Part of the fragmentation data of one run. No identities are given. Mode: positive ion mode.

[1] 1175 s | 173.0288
111.0443 3
116.9663 4
130.9820 7
131.0858 3
144.9977 10
145.1016 3
155.0705 3
156.9977 6
159.0134 100
173.0291 27

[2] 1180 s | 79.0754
61.0108 34
62.0187 9
62.9901 3
63.9979 100

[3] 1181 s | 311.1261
142.9388 100
311.1267 39

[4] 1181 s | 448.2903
59.0029 31
71.1048 34
90.9768 41
95.1049 35
103.1042 28
157.0135 49
185.0812 58
228.2158 26
242.1768 30
282.7249 36
311.1280 28
312.1308 100
319.3586 32
324.8543 27
372.9482 29
389.6978 27
430.3003 28

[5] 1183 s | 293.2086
81.0702 7
82.1038 5
95.0858 12
107.0858 9
109.1015 6
121.1013 7
133.1016 9
149.0233 6
219.1171 6
265.1605 8
275.1430 10
275.2002 11
293.2097 100

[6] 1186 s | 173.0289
111.0444 3
116.9663 4
130.9821 9
131.0857 3
144.9978 9
155.0706 3
156.9979 6
159.0134 100
173.0292 27

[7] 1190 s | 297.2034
57.0701 5
69.0700 6
72.9553 4
81.0701 6
90.9768 5
95.0858 9
99.0641 4
107.0854 5
109.0719 4
109.1014 4
111.9668 4
121.1018 5
207.8904 5
251.1801 12
255.1505 5
255.1732 5
269.1911 9
279.1377 5
279.1747 9
279.2119 4
283.0304 4
297.2042 100

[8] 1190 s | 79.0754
61.0109 35
62.0187 9
62.9902 4
63.9979 100

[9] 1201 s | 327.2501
62.9819 1
81.0701 1
89.0601 1
309.1849 1
309.2222 1
327.2505 100

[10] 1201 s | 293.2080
62.9820 5
67.0374 4
81.0701 5
82.0112 4
95.0858 7
123.1165 4
127.0658 4
135.1174 6
159.8899 4
233.1164 6
293.2093 100

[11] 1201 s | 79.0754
61.0108 34
62.0187 8
62.9901 4
63.9979 100

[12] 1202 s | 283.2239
57.0701 1
61.0509 1
69.0700 2
81.0699 2
83.0855 2
89.0597 3
95.0855 3
97.1012 2
109.1012 2
123.1163 2
209.1321 2
213.1270 2
223.0755 2
223.1490 2
251.1815 4
265.1959 3
283.2245 100

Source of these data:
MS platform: Q Exactive HF
This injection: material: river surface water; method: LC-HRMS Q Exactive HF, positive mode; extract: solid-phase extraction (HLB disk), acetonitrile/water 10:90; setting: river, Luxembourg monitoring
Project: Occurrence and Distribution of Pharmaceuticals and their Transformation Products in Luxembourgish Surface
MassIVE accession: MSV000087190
